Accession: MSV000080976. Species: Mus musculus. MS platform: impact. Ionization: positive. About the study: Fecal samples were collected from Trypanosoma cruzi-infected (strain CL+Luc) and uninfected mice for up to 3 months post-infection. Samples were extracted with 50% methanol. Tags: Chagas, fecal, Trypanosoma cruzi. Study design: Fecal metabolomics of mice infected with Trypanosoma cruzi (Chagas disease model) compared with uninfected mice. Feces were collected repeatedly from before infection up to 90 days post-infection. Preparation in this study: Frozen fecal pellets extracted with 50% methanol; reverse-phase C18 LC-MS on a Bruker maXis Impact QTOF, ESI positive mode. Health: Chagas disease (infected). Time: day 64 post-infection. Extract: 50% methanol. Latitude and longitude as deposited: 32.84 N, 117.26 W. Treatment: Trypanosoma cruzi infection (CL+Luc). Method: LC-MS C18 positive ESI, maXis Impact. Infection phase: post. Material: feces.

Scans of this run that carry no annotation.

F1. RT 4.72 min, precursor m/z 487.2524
moz 229.1623 h 5; moz 245.1581 h 4; moz 259.1726 h 6; moz 335.2404 h 10; moz 353.2501 h 38; moz 354.2534 h 10; moz 371.2607 h 100; moz 372.2638 h 31

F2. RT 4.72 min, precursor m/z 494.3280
moz 136.0800 h 17; moz 161.0635 h 17; moz 186.1520 h 25; moz 203.0742 h 16; moz 245.1557 h 55; moz 246.1579 h 17; moz 258.1887 h 61; moz 277.2184 h 16; moz 287.1678 h 100; moz 288.1684 h 14; moz 304.1931 h 28; moz 312.1996 h 73; moz 313.1862 h 30; moz 330.2094 h 40; moz 331.2144 h 17; moz 376.2135 h 17; moz 394.2756 h 17; moz 395.2632 h 15

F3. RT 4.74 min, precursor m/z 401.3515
moz 72.0864 h 34; moz 85.0331 h 11; moz 95.0904 h 17; moz 107.0887 h 11; moz 109.1060 h 12; moz 149.1358 h 10; moz 228.0520 h 20; moz 228.1618 h 16; moz 242.1799 h 19; moz 259.2038 h 15; moz 267.2333 h 20; moz 348.2921 h 49; moz 365.3169 h 23; moz 366.3030 h 100; moz 367.3044 h 27; moz 381.3126 h 10; moz 383.3290 h 65; moz 384.3167 h 38

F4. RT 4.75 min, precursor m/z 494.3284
moz 134.0649 h 13; moz 136.0788 h 14; moz 174.0953 h 9; moz 186.1512 h 15; moz 203.0739 h 10; moz 245.1562 h 24; moz 258.1860 h 21; moz 287.1663 h 33; moz 288.1691 h 13; moz 304.1938 h 13; moz 312.1980 h 100; moz 313.1848 h 39; moz 314.1871 h 10; moz 330.2079 h 55; moz 331.2136 h 10; moz 376.2139 h 21; moz 395.2641 h 9; moz 412.2892 h 11

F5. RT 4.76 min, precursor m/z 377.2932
moz 91.0594 h 9; moz 121.1056 h 12; moz 147.0852 h 9; moz 156.0856 h 8; moz 172.0782 h 8; moz 174.0959 h 8; moz 187.1155 h 9; moz 198.0949 h 8; moz 201.0938 h 8; moz 216.1054 h 100; moz 217.1097 h 11; moz 228.0508 h 63; moz 229.0548 h 9; moz 243.1774 h 8; moz 253.1622 h 7; moz 271.1711 h 8; moz 342.2450 h 20; moz 359.2741 h 25

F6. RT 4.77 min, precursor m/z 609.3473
moz 124.0793 h 6; moz 180.1055 h 100; moz 181.1089 h 11; moz 182.0847 h 7; moz 303.1734 h 42; moz 304.1768 h 8; moz 484.2469 h 13

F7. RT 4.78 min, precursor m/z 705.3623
moz 126.0249 h 16; moz 137.0630 h 8; moz 159.0958 h 15; moz 162.0589 h 54; moz 180.1054 h 29; moz 190.0541 h 46; moz 208.0638 h 100; moz 209.0702 h 15; moz 261.1627 h 9; moz 287.1081 h 19; moz 300.1737 h 7; moz 331.0855 h 10; moz 337.2562 h 17; moz 355.2661 h 12; moz 410.1775 h 27; moz 411.1791 h 12; moz 462.2722 h 17; moz 480.2767 h 18

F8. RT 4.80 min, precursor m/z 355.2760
moz 93.0753 h 30; moz 105.0749 h 59; moz 107.0899 h 74; moz 119.0898 h 65; moz 121.1052 h 36; moz 131.0903 h 29; moz 133.1053 h 74; moz 145.1046 h 72; moz 147.1208 h 49; moz 157.1052 h 40; moz 159.1205 h 87; moz 171.1206 h 42; moz 173.1353 h 34; moz 185.1357 h 33; moz 187.1512 h 27; moz 199.1508 h 52; moz 213.1665 h 100; moz 227.1842 h 28

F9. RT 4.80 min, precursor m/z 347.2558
moz 81.0755 h 14; moz 93.0754 h 14; moz 95.0900 h 26; moz 107.0904 h 13; moz 109.1056 h 27; moz 121.1059 h 25; moz 131.0896 h 16; moz 133.1060 h 21; moz 135.1205 h 16; moz 145.1050 h 17; moz 147.1207 h 14; moz 149.0998 h 15; moz 159.1215 h 16; moz 247.2072 h 17; moz 265.2209 h 18; moz 275.2041 h 62; moz 293.2136 h 100; moz 294.2150 h 17

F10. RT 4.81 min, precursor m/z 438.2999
moz 85.0336 h 54; moz 86.0361 h 5; moz 103.0797 h 12; moz 123.0483 h 93; moz 124.0508 h 7; moz 131.0737 h 36; moz 137.0618 h 6; moz 144.1062 h 13; moz 149.0644 h 10; moz 163.0791 h 9; moz 231.1142 h 5; moz 249.1885 h 26; moz 250.1916 h 6; moz 277.1828 h 100; moz 278.1866 h 14; moz 315.1988 h 5; moz 379.2116 h 20; moz 380.2192 h 7

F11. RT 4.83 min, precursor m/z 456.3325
moz 103.0799 h 13; moz 117.0940 h 4; moz 131.0741 h 100; moz 132.0781 h 6; moz 189.1160 h 4; moz 389.2535 h 36; moz 454.3273 h 9

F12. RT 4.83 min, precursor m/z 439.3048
moz 59.0552 h 4; moz 85.0335 h 21; moz 103.0792 h 25; moz 117.0951 h 5; moz 123.0477 h 32; moz 131.0742 h 100; moz 132.0784 h 5; moz 137.0640 h 13; moz 145.1049 h 5; moz 163.0785 h 5; moz 177.0573 h 5; moz 231.1170 h 26; moz 249.1906 h 8; moz 277.1822 h 20; moz 278.1852 h 9; moz 379.2127 h 7; moz 419.2439 h 6; moz 437.2527 h 6

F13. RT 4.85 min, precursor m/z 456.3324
moz 103.0797 h 22; moz 117.0948 h 7; moz 131.0742 h 100; moz 132.0778 h 10; moz 175.1359 h 4; moz 189.1155 h 5; moz 389.2534 h 52

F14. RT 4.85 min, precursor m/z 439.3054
moz 59.0567 h 4; moz 85.0323 h 7; moz 103.0796 h 26; moz 123.0481 h 8; moz 131.0742 h 100; moz 132.0791 h 6; moz 137.0636 h 58; moz 138.0663 h 4; moz 161.0629 h 5; moz 163.0433 h 4; moz 177.0582 h 4; moz 231.1149 h 8; moz 250.1478 h 6; moz 277.1849 h 10; moz 308.0706 h 19; moz 351.0880 h 16

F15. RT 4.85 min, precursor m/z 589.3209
moz 299.1411 h 11; moz 333.1859 h 5; moz 346.1940 h 7; moz 348.2097 h 18; moz 349.2112 h 5; moz 392.1978 h 11; moz 405.2067 h 5; moz 406.2134 h 14; moz 407.2184 h 4; moz 421.2373 h 17; moz 422.2401 h 6; moz 447.2169 h 7; moz 464.2199 h 100; moz 465.2261 h 90; moz 466.2324 h 56; moz 467.2356 h 12

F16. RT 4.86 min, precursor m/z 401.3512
moz 85.0333 h 100; moz 95.0893 h 13; moz 107.0886 h 15; moz 109.1063 h 18; moz 121.1058 h 19; moz 125.1015 h 13; moz 135.1208 h 12; moz 144.1049 h 23; moz 177.1673 h 29; moz 195.1780 h 28; moz 259.1932 h 71; moz 260.1974 h 12; moz 297.2085 h 40; moz 325.2030 h 22; moz 348.2904 h 24; moz 365.3190 h 18; moz 366.3027 h 34; moz 383.3274 h 23

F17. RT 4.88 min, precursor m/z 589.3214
moz 299.1424 h 23; moz 333.1873 h 5; moz 346.1943 h 7; moz 348.2102 h 17; moz 392.1984 h 9; moz 405.2072 h 4; moz 406.2153 h 14; moz 421.2377 h 15; moz 422.2410 h 4; moz 447.2174 h 6; moz 464.2198 h 70; moz 465.2263 h 65; moz 466.2349 h 100; moz 467.2380 h 22

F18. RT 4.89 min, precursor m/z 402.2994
moz 85.0330 h 100; moz 95.0901 h 10; moz 97.1057 h 11; moz 107.0894 h 10; moz 121.1061 h 14; moz 135.1217 h 11; moz 139.1147 h 10; moz 144.1054 h 22; moz 177.1661 h 22; moz 195.1783 h 29; moz 241.1836 h 17; moz 259.1933 h 55; moz 297.2097 h 54; moz 325.2030 h 19; moz 343.2157 h 13; moz 348.2945 h 14; moz 365.3149 h 12; moz 366.3013 h 14

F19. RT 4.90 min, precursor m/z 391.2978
moz 105.0742 h 18; moz 107.0904 h 33; moz 119.0897 h 31; moz 133.1052 h 44; moz 135.1212 h 22; moz 145.1048 h 27; moz 147.1213 h 57; moz 159.1210 h 28; moz 161.1363 h 49; moz 207.1412 h 41; moz 211.1524 h 18; moz 213.1674 h 24; moz 232.1745 h 47; moz 247.1722 h 37; moz 261.1886 h 30; moz 355.2656 h 100; moz 356.2685 h 20; moz 373.2767 h 33

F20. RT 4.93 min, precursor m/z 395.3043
moz 109.1062 h 27; moz 147.0842 h 53; moz 151.0798 h 48; moz 161.1001 h 26; moz 163.0789 h 57; moz 171.1217 h 27; moz 175.0803 h 45; moz 175.1160 h 30; moz 203.1087 h 28; moz 227.1836 h 37; moz 245.1928 h 66; moz 255.1776 h 38; moz 273.1878 h 55; moz 330.2453 h 74; moz 359.2720 h 88; moz 360.2599 h 53; moz 377.2823 h 100; moz 378.2859 h 28

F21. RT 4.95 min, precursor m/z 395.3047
moz 70.0705 h 24; moz 147.0844 h 58; moz 151.0797 h 44; moz 157.1053 h 24; moz 161.1004 h 30; moz 163.0796 h 53; moz 175.0787 h 40; moz 175.1155 h 34; moz 185.1003 h 23; moz 203.1105 h 26; moz 227.1823 h 33; moz 245.1927 h 61; moz 255.1785 h 31; moz 273.1878 h 50; moz 330.2455 h 94; moz 359.2721 h 85; moz 360.2584 h 50; moz 377.2822 h 100

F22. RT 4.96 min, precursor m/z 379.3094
moz 72.0863 h 43; moz 81.0753 h 24; moz 95.0903 h 32; moz 109.1059 h 31; moz 119.0894 h 18; moz 133.1051 h 19; moz 147.0825 h 21; moz 149.1368 h 21; moz 154.0914 h 19; moz 171.1182 h 20; moz 245.1947 h 34; moz 255.1772 h 21; moz 263.2040 h 27; moz 344.2620 h 78; moz 345.2645 h 20; moz 361.2867 h 55; moz 362.2717 h 100; moz 363.2715 h 21

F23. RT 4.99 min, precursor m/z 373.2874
moz 105.0739 h 7; moz 107.0905 h 13; moz 119.0903 h 12; moz 131.0910 h 7; moz 133.1061 h 9; moz 135.1203 h 9; moz 145.1068 h 8; moz 147.1219 h 12; moz 159.1205 h 19; moz 161.1372 h 14; moz 173.1372 h 8; moz 199.1503 h 8; moz 213.1673 h 7; moz 228.0505 h 100; moz 229.0546 h 12; moz 261.1902 h 7; moz 355.2654 h 43; moz 356.2664 h 8

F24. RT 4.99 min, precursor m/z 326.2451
moz 83.0540 h 12; moz 86.1014 h 100; moz 91.0588 h 15; moz 93.0740 h 28; moz 105.0749 h 21; moz 107.0896 h 28; moz 109.0695 h 11; moz 117.0751 h 15; moz 131.0896 h 27; moz 132.1057 h 65; moz 133.1055 h 78; moz 135.0847 h 11; moz 135.1208 h 46; moz 149.1366 h 38; moz 151.1166 h 16; moz 153.1316 h 13; moz 159.1204 h 31; moz 177.1308 h 30

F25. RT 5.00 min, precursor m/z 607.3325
moz 148.0793 h 35; moz 149.0853 h 6; moz 150.0947 h 7; moz 166.0901 h 100; moz 167.0929 h 10; moz 168.1059 h 20; moz 180.1066 h 10; moz 273.1632 h 24; moz 275.1785 h 8; moz 291.1732 h 36; moz 292.1756 h 6; moz 293.1897 h 14; moz 303.1737 h 7; moz 314.1815 h 5; moz 357.1477 h 4; moz 359.1634 h 5; moz 482.2301 h 10

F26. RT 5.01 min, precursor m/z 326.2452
moz 79.0591 h 15; moz 81.0755 h 16; moz 83.0541 h 16; moz 86.1010 h 100; moz 91.0593 h 19; moz 93.0743 h 37; moz 105.0742 h 19; moz 107.0892 h 39; moz 117.0741 h 19; moz 131.0896 h 19; moz 132.1057 h 64; moz 133.1057 h 71; moz 135.0856 h 14; moz 135.1208 h 44; moz 149.1366 h 39; moz 151.1158 h 30; moz 159.1213 h 37; moz 177.1309 h 32

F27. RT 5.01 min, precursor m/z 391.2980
moz 109.1058 h 13; moz 119.0895 h 14; moz 121.1053 h 14; moz 133.1053 h 21; moz 135.1207 h 26; moz 145.1050 h 19; moz 147.1210 h 29; moz 149.1364 h 16; moz 159.1208 h 53; moz 161.1362 h 34; moz 173.1362 h 23; moz 185.1353 h 12; moz 195.1416 h 14; moz 199.1523 h 18; moz 213.1671 h 16; moz 337.2550 h 18; moz 355.2658 h 100; moz 356.2686 h 23

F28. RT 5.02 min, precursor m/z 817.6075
moz 159.1209 h 5; moz 337.2553 h 10; moz 355.2660 h 100; moz 356.2690 h 27; moz 373.2764 h 64; moz 374.2796 h 19

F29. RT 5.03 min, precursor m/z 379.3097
moz 81.0753 h 16; moz 147.0845 h 44; moz 151.0794 h 29; moz 161.0999 h 23; moz 163.0792 h 40; moz 175.0792 h 36; moz 175.1156 h 25; moz 185.1001 h 17; moz 189.0948 h 15; moz 203.1105 h 18; moz 227.1832 h 19; moz 245.1935 h 39; moz 255.1778 h 20; moz 273.1882 h 40; moz 344.2614 h 100; moz 345.2646 h 19; moz 361.2879 h 95; moz 362.2905 h 18

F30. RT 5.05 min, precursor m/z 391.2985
moz 105.0742 h 12; moz 119.0894 h 13; moz 121.1061 h 19; moz 131.0892 h 13; moz 133.1052 h 22; moz 135.1212 h 27; moz 145.1052 h 20; moz 147.1204 h 32; moz 159.1208 h 53; moz 161.1359 h 33; moz 173.1361 h 22; moz 177.1313 h 18; moz 195.1420 h 13; moz 199.1520 h 13; moz 213.1672 h 17; moz 337.2552 h 36; moz 355.2654 h 100; moz 356.2694 h 21
